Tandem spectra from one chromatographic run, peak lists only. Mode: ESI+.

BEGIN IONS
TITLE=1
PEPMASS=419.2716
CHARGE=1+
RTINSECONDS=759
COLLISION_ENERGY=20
55.9439 22
56.9056 7
60.9106 5
98.9322 5
100.9481 5
102.9907 5
118.9102 5
152.0152 5
154.0641 16
155.0083 21
189.0358 15
199.1467 19
207.7845 5
224.0263 17
225.0346 21
236.2764 5
240.8964 8
275.7498 5
310.3712 5
339.2160 19
341.2685 12
350.8738 5
419.2727 100
END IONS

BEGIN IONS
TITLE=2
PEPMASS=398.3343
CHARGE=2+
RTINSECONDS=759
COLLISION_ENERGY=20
43.0175 11
43.0565 14
44.0493 17
45.0334 100
55.0541 16
57.0693 46
71.0854 23
86.0959 25
105.1099 12
106.9906 13
121.0633 25
124.9952 17
171.1118 12
184.0705 79
224.3040 17
264.2621 58
269.0256 16
293.1178 11
319.1878 49
323.1821 11
331.1992 12
337.2023 14
339.2198 12
347.2148 10
384.7360 13
400.2676 12
478.3233 14
577.4974 21
END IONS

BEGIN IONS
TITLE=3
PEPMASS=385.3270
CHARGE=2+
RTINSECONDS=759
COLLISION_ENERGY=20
43.0712 98
46.0665 17
54.0974 17
60.0784 74
68.3369 17
81.1978 17
82.4832 17
97.0818 61
98.6822 17
106.9065 17
133.1853 22
136.2262 17
178.8706 91
184.0684 96
198.8520 17
201.1993 17
223.5043 17
225.1500 52
244.1541 17
263.7076 24
264.1784 65
264.2620 100
264.3139 17
265.3141 35
265.6125 26
273.2655 17
285.2761 50
302.9460 41
END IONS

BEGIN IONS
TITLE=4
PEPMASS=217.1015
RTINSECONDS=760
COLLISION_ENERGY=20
91.1049 100
96.0304 100
158.0681 100
161.9269 100
END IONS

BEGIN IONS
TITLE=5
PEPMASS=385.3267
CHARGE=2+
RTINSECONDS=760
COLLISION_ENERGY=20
46.0653 31
49.1646 5
56.4329 5
63.1461 5
65.0376 28
66.2431 5
76.5226 5
80.4743 5
81.0619 5
105.0684 18
115.2100 5
119.7481 5
133.5429 5
146.3409 5
148.9708 5
159.1135 24
166.3244 5
181.5375 5
184.0696 100
190.1657 25
236.2334 16
236.8721 7
242.8843 30
251.1241 31
264.2682 35
265.2681 18
387.2848 16
402.2735 24
END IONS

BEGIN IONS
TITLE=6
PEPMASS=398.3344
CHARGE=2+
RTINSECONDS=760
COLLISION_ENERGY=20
41.0381 17
43.0536 54
43.0607 12
45.0327 100
57.0688 85
61.0395 31
71.0830 74
73.0268 21
95.0470 27
122.0637 21
133.0806 18
136.9887 24
165.0865 12
176.1394 14
184.0718 48
185.0725 18
203.8560 21
230.1968 15
262.2476 31
263.5606 12
264.2632 10
267.1171 15
272.1753 20
277.1466 9
321.2079 12
369.3868 17
390.7894 28
478.3176 22
END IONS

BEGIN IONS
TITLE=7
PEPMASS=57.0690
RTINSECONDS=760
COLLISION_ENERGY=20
49.0039 100
END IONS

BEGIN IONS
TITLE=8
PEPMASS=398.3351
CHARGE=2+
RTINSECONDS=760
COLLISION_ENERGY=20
43.0178 19
43.0536 63
44.0589 21
45.0327 100
53.0381 23
57.0688 73
58.0718 23
71.0923 10
72.0916 17
89.0568 22
98.9837 16
121.0622 26
124.9988 42
133.0842 33
163.9530 16
165.0845 16
167.1040 13
184.0708 25
205.1912 19
209.0099 12
260.0568 16
264.2635 60
265.2682 23
271.1499 11
319.1896 28
338.2094 12
400.1480 18
479.3304 12
END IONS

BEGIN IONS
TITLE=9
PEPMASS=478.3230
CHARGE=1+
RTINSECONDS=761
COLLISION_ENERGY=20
42.0334 56
95.0839 82
103.8859 16
120.8963 16
131.9707 100
185.0758 32
185.8104 16
209.1189 51
266.9267 16
301.2495 77
375.9213 63
397.0629 61
425.8999 16
478.3185 47
END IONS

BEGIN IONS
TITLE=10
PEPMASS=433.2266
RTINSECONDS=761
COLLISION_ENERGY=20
59.2865 13
60.5359 13
68.9959 13
69.5991 13
120.9651 49
129.7452 13
143.4576 13
160.9460 71
163.4605 13
164.3257 13
165.7958 13
166.0606 100
173.8757 13
175.9190 13
184.0728 80
190.6231 13
191.8294 13
195.4754 13
199.0246 36
232.8773 13
237.9970 29
258.1488 74
263.2367 58
283.2600 26
303.2224 41
337.2945 39
369.2051 41
388.1103 14
END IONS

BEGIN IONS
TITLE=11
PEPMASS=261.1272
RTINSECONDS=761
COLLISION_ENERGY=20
42.9743 20
54.8945 20
58.0730 83
121.9597 20
140.9613 76
171.1590 20
189.1245 100
208.9737 83
238.9997 20
END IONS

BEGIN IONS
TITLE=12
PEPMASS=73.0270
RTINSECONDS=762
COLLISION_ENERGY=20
45.8459 100
65.7834 100
END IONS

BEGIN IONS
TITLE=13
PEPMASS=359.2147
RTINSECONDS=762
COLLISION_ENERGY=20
45.0331 86
118.1436 16
175.9356 16
182.9737 39
184.0706 48
190.0810 16
255.0844 100
255.1399 43
289.0929 16
301.7184 16
306.3664 16
327.8102 16
357.6720 16
359.2159 50
END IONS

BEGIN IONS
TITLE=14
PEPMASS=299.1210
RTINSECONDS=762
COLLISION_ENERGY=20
41.0380 35
43.0540 64
43.6585 7
45.0340 100
49.0215 6
64.0637 6
70.2734 6
70.9496 6
71.0845 38
133.8446 6
147.0777 13
153.0544 22
160.6992 6
162.6537 6
169.3481 6
177.6744 6
184.0682 24
200.7715 6
232.4243 6
233.5638 6
237.0985 6
260.1855 6
277.1871 6
END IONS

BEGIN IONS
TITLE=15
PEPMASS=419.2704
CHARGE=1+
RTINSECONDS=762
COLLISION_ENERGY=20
57.0307 21
57.0697 24
98.9839 21
148.9555 9
157.0143 15
164.0072 11
199.0190 6
217.0272 14
217.0475 6
218.1068 10
246.2210 16
247.2403 11
249.0881 4
262.2482 13
264.1964 3
276.0765 13
354.7856 3
361.1940 15
377.8098 3
377.9320 3
413.3053 3
419.2712 100
END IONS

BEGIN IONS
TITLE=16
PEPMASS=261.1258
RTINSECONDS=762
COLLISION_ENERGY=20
76.9604 4
129.9744 4
134.8794 4
160.0981 4
226.8061 4
250.8599 4
261.1273 100
END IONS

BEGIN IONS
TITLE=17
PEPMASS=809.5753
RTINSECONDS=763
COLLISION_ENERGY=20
146.9828 10
168.0639 6
184.0701 100
185.0732 11
188.0342 8
309.9860 7
372.2128 4
399.0110 6
465.2623 4
478.3230 4
524.3699 5
575.4885 8
625.5599 6
627.5771 5
650.5099 9
652.5922 5
672.3051 4
721.4727 4
748.7446 4
807.5591 8
807.6202 5
809.5729 14
END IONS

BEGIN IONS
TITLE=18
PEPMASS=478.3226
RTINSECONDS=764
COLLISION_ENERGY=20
53.9668 8
74.8897 8
114.1328 8
124.9967 45
161.9590 30
184.0723 28
189.0466 8
211.1186 33
247.0952 8
298.8912 8
305.1050 8
337.2712 59
341.9219 24
352.4301 8
365.1920 21
383.0027 8
385.7516 42
400.6670 8
401.1576 28
404.3816 8
406.9743 8
411.0844 8
417.3021 43
427.7898 8
460.2155 16
478.3228 100
END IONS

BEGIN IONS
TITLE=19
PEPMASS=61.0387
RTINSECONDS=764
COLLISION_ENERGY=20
47.0208 100
56.3574 100
END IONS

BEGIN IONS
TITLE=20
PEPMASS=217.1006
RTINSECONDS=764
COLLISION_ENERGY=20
79.0803 21
96.1105 21
114.9826 100
123.8310 21
190.7794 21
217.1027 90
END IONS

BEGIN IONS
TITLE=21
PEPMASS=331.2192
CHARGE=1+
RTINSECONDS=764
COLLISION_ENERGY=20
41.9725 6
61.0394 12
91.0512 22
126.0180 31
128.0891 6
177.1615 24
219.2060 25
237.2392 25
256.1450 6
271.1081 6
319.3175 6
323.6772 6
331.2198 100
END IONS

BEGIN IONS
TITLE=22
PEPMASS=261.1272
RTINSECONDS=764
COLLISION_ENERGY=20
69.0740 90
101.1077 12
136.8415 12
215.7736 12
219.9560 41
261.1273 100
END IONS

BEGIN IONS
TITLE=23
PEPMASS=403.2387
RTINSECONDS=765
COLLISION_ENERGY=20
43.0599 31
59.9016 8
146.1923 32
158.9727 38
172.9547 8
184.0708 43
190.9010 8
211.0709 36
235.0914 40
255.9036 8
312.2937 28
332.1931 22
338.9705 8
353.7591 8
374.0007 8
403.2368 100
END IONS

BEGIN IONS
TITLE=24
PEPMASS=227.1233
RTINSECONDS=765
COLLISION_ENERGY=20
41.3658 20
45.0355 69
48.2891 20
51.0224 100
51.2763 20
52.7179 20
60.3526 20
60.4967 20
76.3000 20
113.5559 20
121.5157 20
136.7551 20
183.6741 20
END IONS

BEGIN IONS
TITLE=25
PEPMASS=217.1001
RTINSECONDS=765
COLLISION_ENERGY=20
67.0529 100
73.0393 65
91.0541 80
122.1264 16
217.1013 65
END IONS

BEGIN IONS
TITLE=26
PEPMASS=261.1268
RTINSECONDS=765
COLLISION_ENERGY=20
51.9394 28
56.9414 27
57.0688 43
70.8966 6
82.9446 12
97.9370 36
98.0836 6
147.9137 6
159.0780 26
159.1568 6
172.0052 6
208.9098 6
261.1270 100
END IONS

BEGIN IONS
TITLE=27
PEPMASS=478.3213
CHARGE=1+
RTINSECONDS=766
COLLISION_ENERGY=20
43.0588 81
124.9954 87
213.0005 16
244.9209 14
292.3489 14
324.3336 14
337.2681 51
339.2883 57
341.9106 35
351.1390 70
357.8622 14
364.9135 14
379.9054 14
403.9480 46
431.4188 14
433.2169 33
448.2687 14
463.2016 57
465.4684 14
478.3226 100
END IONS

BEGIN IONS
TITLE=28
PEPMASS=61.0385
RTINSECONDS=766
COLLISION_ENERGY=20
41.3234 100
44.2457 100
END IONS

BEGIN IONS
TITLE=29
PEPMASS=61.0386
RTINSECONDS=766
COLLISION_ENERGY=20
40.2135 100
58.8745 100
END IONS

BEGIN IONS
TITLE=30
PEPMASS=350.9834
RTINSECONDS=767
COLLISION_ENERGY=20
71.0727 59
71.0874 71
71.0953 16
83.0849 62
98.9447 16
121.0643 86
130.0782 68
172.0587 16
176.0065 16
184.0720 46
215.0674 36
229.0057 77
249.8825 16
256.2587 39
262.2586 100
274.1990 16
306.7241 16
END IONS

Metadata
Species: Homo sapiens
MS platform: Bruker TIMS tof MS
Extract: FASP filtrate
Material: urine
Sample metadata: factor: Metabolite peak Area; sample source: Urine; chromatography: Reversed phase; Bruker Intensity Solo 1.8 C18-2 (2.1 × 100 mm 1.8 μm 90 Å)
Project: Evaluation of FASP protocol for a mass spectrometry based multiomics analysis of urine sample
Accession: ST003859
